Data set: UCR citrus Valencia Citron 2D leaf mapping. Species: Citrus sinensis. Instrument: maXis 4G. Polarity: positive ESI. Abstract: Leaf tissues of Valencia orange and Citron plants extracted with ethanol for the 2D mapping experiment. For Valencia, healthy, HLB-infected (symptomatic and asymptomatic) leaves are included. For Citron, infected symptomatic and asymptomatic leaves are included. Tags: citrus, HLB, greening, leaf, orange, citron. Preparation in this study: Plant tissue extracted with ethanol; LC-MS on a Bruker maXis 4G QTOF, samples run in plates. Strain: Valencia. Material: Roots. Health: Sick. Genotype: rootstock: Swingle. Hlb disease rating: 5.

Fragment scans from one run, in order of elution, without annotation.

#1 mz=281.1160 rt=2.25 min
Abundant, 25-100%	81.069; 160.038; 216.068; 217.066; 219.073; 234.072; 235.072; 244.075; 251.069; 254.039; 262.078; 265.110; 271.106; 272.119; 281.117
Less abundant, 5-25%	111.077; 147.120; 171.120; 197.078; 203.071; 219.031; 237.027; 238.993; 242.081; 243.067; 254.066; 263.077; 279.151

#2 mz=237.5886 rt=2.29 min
Abundant, 25-100%	127.031; 175.039; 203.070; 230.096
Less abundant, 5-25%	186.107; 187.033; 204.073; 231.098
Low abundance, 0-5%	119.084; 126.025; 128.038; 129.069; 131.049; 147.041; 159.044; 186.081; 187.105; 188.040; 188.095; 191.082; 203.027; 213.933; 225.039; 232.090

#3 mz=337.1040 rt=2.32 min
Abundant, 25-100%	337.105
Less abundant, 5-25%	169.103; 171.083; 198.091; 204.078; 207.060; 212.079; 216.097; 218.079; 260.095; 273.806; 274.093; 279.021; 285.093; 294.111; 295.095
Low abundance, 0-5%	151.049; 162.997; 187.051; 187.145; 191.061; 203.046; 255.075; 263.102; 273.085; 277.903; 319.087; 327.162

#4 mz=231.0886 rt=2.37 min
Abundant, 25-100%	123.112; 125.038; 129.067; 137.028; 145.064; 152.064; 156.089; 160.048; 176.041; 177.043; 190.053; 213.059; 214.057; 215.066; 222.080; 229.082; 231.090
Less abundant, 5-25%	144.086; 150.965; 153.067; 168.958; 181.063; 182.091; 185.038; 186.057; 188.045; 191.069; 197.118

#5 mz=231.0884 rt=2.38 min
Abundant, 25-100%	124.987; 127.024; 129.073; 132.056; 132.091; 134.064; 147.048; 155.085; 173.055; 174.060; 176.042; 177.008; 180.077; 183.031; 186.107; 187.073; 200.050; 205.039; 205.159; 212.075; 212.938; 213.016; 213.915; 214.062; 214.922; 215.063; 229.080; 231.091

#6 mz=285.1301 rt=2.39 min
Abundant, 25-100%	243.053; 258.078; 285.129
Less abundant, 5-25%	97.068; 121.029; 146.062; 159.117; 169.059; 169.800; 177.005; 186.052; 187.062; 212.078; 215.055; 218.103; 227.053; 228.072; 229.077; 232.088; 237.021; 239.026; 244.057; 257.069; 265.066; 268.051; 271.047; 280.047; 282.033

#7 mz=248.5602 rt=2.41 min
Abundant, 25-100%	151.039; 203.021; 237.054; 246.058
Less abundant, 5-25%	98.975; 99.038; 117.991; 119.089; 124.988; 130.063; 143.001; 145.056; 151.003; 170.048; 177.004; 180.022; 184.971; 189.092; 210.073; 218.072; 220.104; 221.024; 222.041; 225.003; 229.059; 230.149; 245.044; 246.928

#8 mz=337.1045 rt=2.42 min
Abundant, 25-100%	307.083; 337.105
Less abundant, 5-25%	145.047; 192.119; 199.007; 203.045; 208.067; 215.131; 228.114; 237.029; 245.124; 294.922; 297.294; 298.153; 316.079; 316.105
Low abundance, 0-5%	147.049; 161.137; 179.021; 221.025; 229.120; 237.079; 259.034; 264.069; 285.086; 305.079; 315.964; 330.943

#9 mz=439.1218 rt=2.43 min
Abundant, 25-100%	127.031; 163.147; 177.011; 207.067; 242.077; 260.088; 261.082; 331.077; 339.112; 350.081; 353.086; 354.096; 437.110; 437.181; 437.213
Less abundant, 5-25%	97.012; 131.048; 137.098; 178.092; 191.088; 243.102; 280.089; 321.126; 357.121; 362.119; 376.668; 393.198; 437.051

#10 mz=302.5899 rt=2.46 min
Abundant, 25-100%	105.034; 224.109; 237.029; 279.039; 298.079
Less abundant, 5-25%	86.036; 87.043; 110.977; 143.000; 159.000; 170.034; 177.003; 178.032; 184.126; 191.045; 195.012; 219.020; 225.115; 241.056; 242.080; 255.038; 259.100; 266.075; 280.060; 290.087; 290.316; 300.288; 301.082

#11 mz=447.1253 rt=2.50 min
Abundant, 25-100%	447.121
Less abundant, 5-25%	121.028; 121.066; 127.004; 127.038; 134.057; 179.068; 180.075; 181.099; 183.029; 197.088; 198.050; 202.111; 203.065; 229.086; 249.188; 284.018; 309.062; 313.100; 314.042; 315.105; 319.080; 327.060; 348.024; 387.213; 402.116; 427.213; 437.231

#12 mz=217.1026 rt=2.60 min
Abundant, 25-100%	121.064; 134.059
Less abundant, 5-25%	135.063; 217.103
Low abundance, 0-5%	91.053; 97.028; 103.056; 105.044; 122.068; 152.071; 170.041
